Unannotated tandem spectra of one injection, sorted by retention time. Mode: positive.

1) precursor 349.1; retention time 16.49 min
mass,height
73.3,82
106.5,84
131.0,64
181.4,64
186.1,91
205.1,119
241.2,72
274.5,81
293.3,65
317.3,69
322.2,89
324.2,62
347.2,70
347.3,69
349.1,77
349.1,53
349.2,1000
349.3,60

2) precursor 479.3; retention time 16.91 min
mass,height
128.3,87
129.1,82
168.3,87
194.2,71
197.9,78
205.1,71
225.1,177
235.7,78
257.6,109
266.4,76
274.7,72
275.1,69
291.5,111
304.9,91
321.3,114
324.0,100
327.3,96
330.1,87
373.2,71
373.4,80
379.2,101
390.9,82
395.1,69
411.3,72
421.4,132
439.2,80
454.8,80
457.3,100
461.3,94
461.4,531
461.5,78
462.4,80
463.3,72
463.4,101
477.4,232
479.4,1000

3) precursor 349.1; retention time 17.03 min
mass,height
130.0,61
146.1,59
149.1,48
181.1,73
210.9,65
223.8,74
233.2,52
239.0,74
252.3,58
268.4,54
273.2,51
275.2,61
277.1,78
298.9,50
306.9,63
330.4,51
331.2,48
347.1,63
347.2,72
349.2,1000
349.2,98

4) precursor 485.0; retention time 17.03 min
mass,height
46.9,90
103.1,91
263.0,75
265.9,68
271.0,84
290.2,82
293.7,93
301.8,77
301.8,75
315.2,69
371.3,79
373.2,101
412.1,68
441.1,68
441.8,68
442.3,66
457.2,99
463.4,64
464.5,80
482.3,64
483.0,75
483.4,66
485.1,1000
485.3,77
485.3,102

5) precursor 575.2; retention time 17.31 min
mass,height
68.6,57
136.9,72
155.0,74
220.0,71
227.0,75
233.0,54
235.2,55
271.0,58
279.2,55
305.0,50
315.8,62
316.3,62
317.2,64
327.8,68
334.2,62
343.3,50
374.9,54
378.8,84
379.0,50
379.4,57
381.4,72
383.2,58
392.9,60
395.8,60
401.9,55
507.9,50
527.2,51
529.3,58
542.0,65
571.8,57
573.4,105
573.5,78
575.0,70
575.3,68
575.4,1000
575.5,44

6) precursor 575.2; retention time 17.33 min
mass,height
110.8,50
133.1,69
134.0,57
176.1,53
177.1,58
184.9,54
227.0,51
265.2,68
271.0,64
279.2,51
291.3,50
293.1,60
306.9,50
310.2,61
325.1,57
331.2,68
373.5,53
385.5,76
405.1,60
417.5,57
427.3,53
467.7,83
480.0,51
482.8,60
488.7,58
501.8,57
507.8,57
540.3,61
557.3,54
571.5,86
572.3,54
573.3,65
573.4,60
574.9,75
575.3,85
575.4,1000

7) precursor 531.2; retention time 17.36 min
mass,height
107.1,44
121.6,46
159.0,45
171.1,50
174.1,48
214.5,40
227.0,50
282.2,55
283.1,43
287.1,41
309.3,36
327.0,56
352.8,49
372.9,50
391.1,42
403.4,46
405.7,38
410.3,48
441.8,43
450.8,39
451.1,36
464.2,48
465.2,45
469.8,39
481.3,43
495.1,45
496.3,38
498.4,41
517.5,46
525.4,37
528.4,50
529.2,81
529.3,28
529.4,39
531.4,1000

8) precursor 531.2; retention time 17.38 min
mass,height
123.1,50
173.1,37
189.0,45
197.1,64
216.9,43
227.0,57
243.2,51
251.1,39
260.7,45
261.1,39
263.0,37
302.6,49
306.1,36
328.9,55
367.6,39
373.2,50
390.4,36
412.3,41
417.5,50
438.2,40
447.3,45
467.2,41
489.0,41
497.3,37
529.4,36
529.5,56
530.8,36
530.9,28
531.0,27
531.1,38
531.2,42
531.4,1000

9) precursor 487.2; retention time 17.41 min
mass,height
155.1,51
281.3,69
347.2,49
353.2,83
357.4,58
376.4,47
399.5,55
431.2,45
462.4,57
485.1,42
485.3,56
485.4,61
487.2,71
487.3,48
487.4,1000

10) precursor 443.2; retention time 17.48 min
mass,height
115.3,23
117.0,22
138.0,32
151.2,21
161.1,22
187.1,25
187.9,23
216.0,21
227.0,26
238.9,23
243.9,21
244.7,24
252.8,21
262.9,21
266.6,24
267.0,27
293.5,21
306.9,23
313.5,22
331.3,22
332.8,22
367.3,22
395.1,29
396.7,23
409.3,25
412.7,24
423.0,24
423.3,21
429.3,22
436.3,24
440.2,26
440.4,21
441.3,84
441.4,32
443.2,44
443.3,1000

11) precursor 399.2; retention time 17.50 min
mass,height
147.0,72
155.2,74
160.0,74
177.3,63
185.1,101
198.0,63
198.0,74
231.9,94
259.6,80
262.9,72
265.8,80
266.0,87
270.1,67
279.2,74
283.3,83
285.1,78
285.8,70
303.2,90
307.9,72
329.2,67
331.0,80
355.7,70
356.4,85
357.2,76
381.3,74
383.3,63
395.2,78
397.2,78
397.3,105
399.2,107
399.3,78
399.3,1000
399.4,89

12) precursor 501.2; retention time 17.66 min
mass,height
157.3,92
159.0,169
184.9,77
199.1,109
227.0,387
246.1,94
266.0,115
286.2,85
294.9,83
316.2,94
351.6,75
357.8,92
362.9,75
380.3,100
383.3,83
432.8,83
436.3,103
437.2,85
446.2,85
467.3,92
494.3,88
495.8,88
498.3,207
498.5,88
499.3,109
501.0,94
501.3,1000

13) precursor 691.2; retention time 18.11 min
mass,height
123.1,82
130.0,84
159.0,65
175.1,69
205.2,78
227.0,47
245.3,90
266.0,95
307.3,86
416.9,76
420.9,69
438.4,90
445.3,82
457.3,76
488.9,84
501.3,80
518.1,80
521.0,86
528.4,71
531.5,65
537.0,65
551.4,75
552.9,76
554.8,65
599.4,80
652.0,71
688.0,119
688.4,76
689.0,104
689.5,69
689.6,134
691.1,54
691.5,1000

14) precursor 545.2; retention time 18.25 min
mass,height
71.0,104
129.4,80
135.0,86
143.3,115
147.0,86
147.1,78
159.0,74
159.0,78
173.1,94
188.1,121
224.0,88
227.0,114
271.0,82
284.2,88
313.1,72
323.2,74
351.4,96
352.8,94
364.9,110
383.4,72
384.2,80
399.2,92
430.8,72
442.4,98
448.9,76
472.4,94
475.3,76
479.3,96
488.4,102
511.8,100
523.9,92
526.0,102
526.5,72
530.4,84
530.5,82
545.4,1000

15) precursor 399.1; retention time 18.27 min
mass,height
61.8,49
105.0,37
114.1,34
124.4,45
133.0,43
154.0,52
156.1,43
157.1,35
159.0,38
173.1,48
177.0,35
184.9,36
198.0,40
219.3,38
235.1,34
244.7,37
255.6,65
256.2,53
266.0,45
288.0,36
291.2,35
315.1,41
329.2,42
359.2,44
361.2,39
361.2,57
368.0,43
369.3,35
389.8,47
396.4,41
397.0,42
397.0,38
397.2,54
397.3,61
399.2,1000
399.3,123

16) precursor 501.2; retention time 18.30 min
mass,height
130.0,48
146.0,49
155.1,62
159.0,71
168.0,42
184.9,49
189.1,54
207.5,45
218.9,78
227.0,113
245.4,44
245.9,46
257.1,49
287.1,42
301.0,49
314.6,48
329.2,45
362.9,45
394.6,57
401.9,50
402.1,53
405.6,44
415.6,42
421.4,43
430.9,45
432.9,43
437.4,44
480.4,45
484.1,45
495.1,50
498.2,49
499.0,50
499.3,52
499.4,59
499.4,48
501.4,1000

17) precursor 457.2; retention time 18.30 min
mass,height
163.0,74
171.1,68
181.8,65
184.9,81
191.1,79
243.7,86
257.2,76
271.1,79
300.1,79
301.4,68
315.2,67
371.2,110
372.5,70
373.3,97
383.3,68
393.2,70
399.2,70
403.5,94
414.1,99
437.4,95
454.3,70
454.5,112
455.3,131
455.5,68
457.2,63
457.3,1000

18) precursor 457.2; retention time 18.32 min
mass,height
157.5,52
189.0,53
204.7,59
227.4,49
277.0,66
280.0,51
313.4,48
320.3,51
323.1,51
336.1,63
365.3,60
375.0,67
450.9,67
455.3,142
455.3,133
457.2,52
457.2,41
457.3,1000

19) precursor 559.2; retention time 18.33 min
mass,height
76.0,49
159.0,61
161.9,69
162.0,57
167.5,49
205.2,66
227.0,55
228.0,49
236.2,53
256.0,53
275.5,58
289.2,51
309.0,68
331.1,60
357.1,54
385.3,47
431.9,68
477.4,57
492.4,51
495.6,50
502.3,60
513.4,60
525.3,58
525.8,55
542.1,65
543.4,47
557.2,54
557.3,54
557.4,73
557.5,49
559.1,53
559.2,69
559.3,39
559.4,1000
559.5,70

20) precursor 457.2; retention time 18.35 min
mass,height
93.0,30
128.2,30
140.1,43
173.1,42
174.1,35
192.2,30
201.0,34
218.2,42
269.1,39
291.6,30
307.2,33
308.4,33
315.0,36
318.1,30
325.0,39
329.7,32
349.2,30
363.3,32
379.5,39
384.9,46
393.2,48
403.4,30
429.8,30
429.9,36
434.5,34
449.2,39
454.2,30
454.3,69
455.3,56
455.3,196
455.4,38
457.3,1000

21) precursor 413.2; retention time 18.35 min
mass,height
46.0,28
77.3,33
96.6,38
105.5,31
121.0,48
134.5,29
134.7,42
155.7,28
167.0,31
176.1,39
178.1,34
185.0,35
188.0,31
188.1,38
231.1,34
242.2,41
265.1,49
271.6,44
296.3,35
306.9,32
314.4,42
325.0,37
330.8,31
339.3,35
354.2,32
357.2,32
362.7,33
372.8,31
375.2,33
383.1,32
397.3,35
402.8,40
403.4,35
411.2,31
411.3,39
413.3,1000

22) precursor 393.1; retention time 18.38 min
mass,height
49.7,87
140.7,95
142.6,58
153.1,58
195.1,106
211.9,62
223.0,61
223.9,58
231.3,64
251.0,79
253.9,58
286.0,64
288.2,56
328.2,82
351.0,64
390.3,62
391.2,64
391.3,53
393.2,1000

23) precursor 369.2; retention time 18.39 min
mass,height
95.1,56
104.3,68
108.0,57
130.0,44
146.0,43
147.1,60
182.8,40
201.1,50
208.2,42
221.3,53
252.9,42
273.9,43
293.4,40
301.0,49
303.2,43
316.3,57
319.3,49
322.4,43
325.3,66
328.4,53
329.2,109
367.2,46
367.2,54
367.3,58
369.0,40
369.1,46
369.3,1000

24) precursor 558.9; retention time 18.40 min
mass,height
116.1,70
134.0,58
141.2,76
157.1,105
170.4,79
173.1,75
227.0,79
243.2,76
264.9,97
271.0,57
271.1,83
277.2,84
290.2,57
309.2,73
336.9,57
372.2,65
375.2,62
420.9,60
422.3,78
422.9,57
425.3,58
429.2,57
443.3,71
507.1,83
510.0,62
518.8,63
521.3,70
530.9,57
537.0,76
555.8,65
555.8,57
556.4,65
557.4,88
558.6,68
559.0,58
559.1,1000

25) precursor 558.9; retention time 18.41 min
mass,height
58.1,83
135.0,98
159.0,114
198.0,114
227.0,85
238.9,89
239.0,85
254.4,89
262.3,96
299.1,87
304.9,87
354.9,85
362.9,85
395.3,89
420.9,87
447.9,85
478.0,96
484.5,100
488.5,91
512.4,94
514.8,118
521.3,138
522.8,107
526.9,103
534.1,87
538.0,109
550.4,87
555.3,94
555.5,87
555.9,89
556.4,125
556.5,87
557.2,87
557.4,85
559.0,94
559.1,1000

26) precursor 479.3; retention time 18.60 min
mass,height
93.8,62
108.6,66
125.1,58
173.1,60
185.5,55
231.2,52
231.2,53
231.8,56
244.6,72
252.9,53
267.7,78
303.3,56
321.3,118
335.3,56
394.3,52
400.2,58
409.3,55
418.2,60
421.4,122
423.4,93
426.0,63
431.7,53
436.2,57
439.4,57
441.3,90
446.4,56
447.3,77
449.3,60
456.9,58
461.4,306
462.4,101
463.4,129
476.3,55
477.4,60
477.4,87
479.4,1000

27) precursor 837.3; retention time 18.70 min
mass,height
159.0,94
172.4,113
179.1,115
227.0,372
228.0,101
249.0,97
294.9,92
295.9,92
362.9,90
363.2,92
373.2,94
386.8,92
397.2,136
426.4,103
437.2,99
437.2,108
460.8,101
467.3,120
479.4,108
491.8,92
566.9,250
581.2,110
581.5,90
643.5,113
702.9,207
739.7,97
745.4,94
767.1,113
777.7,99
821.8,97
833.8,166
834.8,138
835.5,99
835.8,129
837.2,117
837.5,1000

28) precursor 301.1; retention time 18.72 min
mass,height
53.3,69
58.9,75
118.8,56
148.3,54
149.4,51
178.1,53
182.9,51
201.3,72
201.9,53
217.1,68
233.0,51
240.2,61
263.2,61
274.1,69
279.8,49
283.2,73
284.1,61
288.5,62
298.2,69
299.4,50
299.6,53
301.1,110
301.2,1000

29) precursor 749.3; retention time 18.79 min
mass,height
59.4,81
130.0,70
134.0,91
146.0,89
202.9,68
203.1,80
227.0,81
237.7,112
259.1,78
284.8,74
301.2,178
317.3,70
322.1,83
329.2,76
350.7,72
377.3,80
401.9,78
421.2,74
430.9,85
437.2,80
473.9,66
476.2,74
481.0,81
484.8,74
486.5,93
493.4,70
542.9,89
575.8,68
599.2,76
635.3,81
656.2,78
657.6,66
687.6,72
703.5,76
742.5,72
749.5,1000

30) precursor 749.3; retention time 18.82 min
mass,height
122.1,67
130.0,50
159.0,67
200.0,49
243.7,66
252.9,62
271.0,49
294.9,49
343.2,60
361.1,53
362.9,49
367.1,74
378.9,76
391.0,57
393.2,67
406.9,55
437.2,52
441.3,66
446.9,79
467.2,67
489.4,56
542.9,62
570.9,57
616.0,52
625.9,66
658.9,57
665.0,63
679.6,62
682.3,56
745.6,59
745.7,52
745.7,69
745.8,50
746.7,50
749.0,65
749.5,1000

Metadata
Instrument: maXis
Run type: blank
Dataset: Lichen isolates
